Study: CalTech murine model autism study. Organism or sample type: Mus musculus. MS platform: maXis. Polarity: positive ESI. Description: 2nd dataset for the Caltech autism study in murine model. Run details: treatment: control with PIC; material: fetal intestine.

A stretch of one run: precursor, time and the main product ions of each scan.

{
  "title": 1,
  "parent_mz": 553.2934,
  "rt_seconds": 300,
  "mz": [82.947, 85.027, 130.090, 133.972, 144.105, 187.148, 191.148, 232.929, 272.077, 273.231, 284.906, 310.988, 311.736, 331.193, 349.055, 358.935, 377.284, 399.325, 417.281, 424.255, 449.552, 455.326, 457.327, 458.346, 461.273, 461.997, 471.096, 475.243, 475.337, 476.349, 482.001, 525.868, 531.145, 531.821, 538.256, 553.298],
  "intensity": [7, 8, 8, 7, 8, 14, 8, 7, 7, 9, 7, 7, 7, 7, 7, 8, 9, 8, 8, 8, 8, 8, 29, 7, 8, 7, 10, 11, 56, 8, 8, 7, 7, 8, 13, 100]
}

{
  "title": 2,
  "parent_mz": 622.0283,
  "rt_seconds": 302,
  "mz": [185.947, 243.944, 245.939, 247.015, 247.933, 269.930, 271.988, 283.201, 287.954, 288.939, 289.950, 290.922, 291.999, 299.112, 299.138, 309.947, 331.948, 353.959, 373.970, 410.419, 455.982, 456.941, 475.999, 477.999, 488.077, 491.854, 496.602, 501.931, 530.275, 537.962, 540.012, 563.148, 574.659, 586.339, 619.398, 622.032],
  "intensity": [4, 3, 5, 3, 3, 3, 3, 3, 6, 4, 3, 5, 3, 3, 4, 2, 3, 5, 3, 3, 6, 3, 10, 4, 3, 3, 3, 3, 3, 3, 7, 2, 3, 2, 3, 100]
}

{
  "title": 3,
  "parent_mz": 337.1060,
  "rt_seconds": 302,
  "mz": [137.119, 139.078, 183.056, 185.099, 206.079, 215.904, 259.962, 275.006, 280.949, 281.198, 288.939, 294.957, 309.098, 317.209, 326.351, 327.085, 335.197, 337.107],
  "intensity": [7, 8, 10, 8, 12, 6, 10, 8, 8, 8, 9, 9, 12, 7, 17, 5, 19, 100]
}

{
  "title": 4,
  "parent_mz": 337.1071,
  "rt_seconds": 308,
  "mz": [161.005, 169.000, 203.055, 207.068, 220.847, 221.119, 226.005, 230.944, 235.171, 253.067, 260.064, 260.962, 264.935, 268.940, 270.904, 271.055, 284.106, 284.975, 287.089, 287.137, 307.017, 310.889, 314.110, 319.295, 321.122, 335.139, 335.180, 337.106],
  "intensity": [8, 6, 10, 8, 11, 8, 8, 6, 7, 8, 8, 13, 11, 11, 10, 8, 10, 6, 12, 14, 13, 4, 6, 7, 6, 8, 12, 100]
}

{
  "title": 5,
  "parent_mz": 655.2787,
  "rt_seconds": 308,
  "mz": [87.054, 165.093, 167.027, 223.137, 240.108, 246.992, 249.169, 266.962, 286.077, 334.088, 341.121, 355.093, 449.206, 449.242, 454.434, 465.195, 476.556, 480.255, 492.952, 522.227, 523.232, 536.531, 537.243, 543.057, 569.249, 582.256, 596.255, 597.266, 597.639, 599.120, 610.011, 613.033, 624.244, 631.857, 635.418, 655.276],
  "intensity": [2, 2, 2, 2, 3, 2, 2, 2, 2, 2, 2, 2, 2, 2, 2, 3, 2, 2, 2, 3, 5, 2, 5, 2, 3, 3, 15, 6, 3, 2, 3, 2, 2, 2, 2, 100]
}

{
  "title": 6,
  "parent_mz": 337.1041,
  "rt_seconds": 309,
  "mz": [112.989, 135.000, 137.061, 154.075, 154.940, 196.067, 206.012, 207.108, 222.964, 228.024, 231.147, 252.171, 253.115, 264.918, 282.894, 284.082, 290.857, 291.006, 295.007, 295.095, 300.328, 307.062, 316.724, 318.008, 318.140, 319.236, 321.240, 331.887, 334.172, 335.170, 335.315, 337.105],
  "intensity": [7, 6, 13, 7, 5, 6, 7, 6, 6, 5, 7, 7, 8, 5, 4, 7, 7, 3, 4, 5, 7, 6, 6, 6, 4, 6, 5, 6, 7, 6, 4, 100]
}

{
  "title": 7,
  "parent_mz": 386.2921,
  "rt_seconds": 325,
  "mz": [83.084, 85.016, 110.108, 125.095, 133.082, 151.145, 162.098, 163.017, 175.034, 183.181, 198.975, 214.087, 229.017, 229.065, 230.121, 231.127, 233.065, 244.922, 245.087, 248.987, 269.151, 281.888, 288.965, 293.902, 305.147, 321.161, 331.128, 331.220, 332.674, 344.008, 364.949, 365.141, 366.984, 383.026, 384.012, 386.292],
  "intensity": [9, 14, 11, 9, 10, 13, 14, 9, 14, 9, 12, 11, 12, 9, 26, 9, 12, 10, 9, 11, 10, 12, 12, 14, 13, 10, 9, 9, 14, 9, 14, 11, 10, 15, 14, 100]
}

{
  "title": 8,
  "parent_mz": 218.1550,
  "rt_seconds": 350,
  "mz": [120.043, 121.047, 122.050, 130.070, 149.010, 153.933, 154.936, 158.101, 170.093, 171.103, 192.996, 194.969, 195.015, 196.246, 196.982, 200.136, 204.778, 218.158],
  "intensity": [46, 10, 5, 22, 10, 14, 13, 17, 10, 10, 10, 19, 19, 12, 11, 16, 15, 100]
}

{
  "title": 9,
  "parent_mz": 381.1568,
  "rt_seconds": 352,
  "mz": [85.028, 89.047, 97.026, 112.029, 131.038, 136.075, 159.033, 181.079, 182.090, 203.149, 209.079, 211.088, 227.149, 228.124, 240.122, 253.143, 255.111, 271.138, 274.239, 277.911, 279.875, 284.130, 287.138, 293.140, 299.140, 300.148, 301.148, 319.962, 326.124, 347.117, 350.021, 361.029, 363.143, 363.195, 372.154, 379.249],
  "intensity": [19, 8, 8, 8, 10, 8, 8, 8, 8, 8, 8, 9, 8, 8, 8, 8, 15, 8, 9, 8, 9, 8, 17, 71, 100, 29, 16, 12, 9, 9, 11, 13, 19, 8, 13, 10]
}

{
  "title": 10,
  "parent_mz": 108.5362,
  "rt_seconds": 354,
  "mz": [87.007, 89.505, 96.011, 97.515, 97.605, 98.466, 98.512],
  "intensity": [50, 15, 25, 24, 8, 9, 100]
}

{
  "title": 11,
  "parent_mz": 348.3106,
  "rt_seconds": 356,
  "mz": [95.087, 104.069, 129.000, 133.065, 182.099, 187.906, 189.163, 202.158, 223.093, 244.267, 256.267, 257.271, 258.981, 260.140, 260.991, 273.184, 273.935, 279.853, 282.108, 290.150, 300.278, 301.300, 307.088, 308.068, 310.124, 313.000, 313.088, 313.749, 315.788, 318.187, 327.157, 332.226, 336.010, 343.300, 346.296, 348.313],
  "intensity": [5, 8, 5, 6, 8, 5, 6, 5, 6, 6, 37, 5, 7, 11, 8, 10, 10, 5, 5, 6, 7, 6, 4, 7, 6, 7, 7, 6, 5, 8, 5, 5, 3, 4, 4, 100]
}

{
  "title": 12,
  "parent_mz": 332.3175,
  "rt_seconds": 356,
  "mz": [103.095, 107.085, 135.003, 137.101, 149.063, 156.970, 158.095, 174.090, 200.029, 207.022, 214.895, 220.120, 228.140, 229.002, 256.002, 261.980, 270.185, 270.280, 271.043, 271.260, 274.019, 284.951, 288.161, 289.197, 300.107, 308.937, 314.305, 321.670, 332.319],
  "intensity": [6, 5, 6, 7, 21, 8, 5, 6, 6, 4, 6, 8, 6, 12, 6, 7, 5, 30, 5, 6, 5, 6, 8, 3, 5, 3, 10, 5, 100]
}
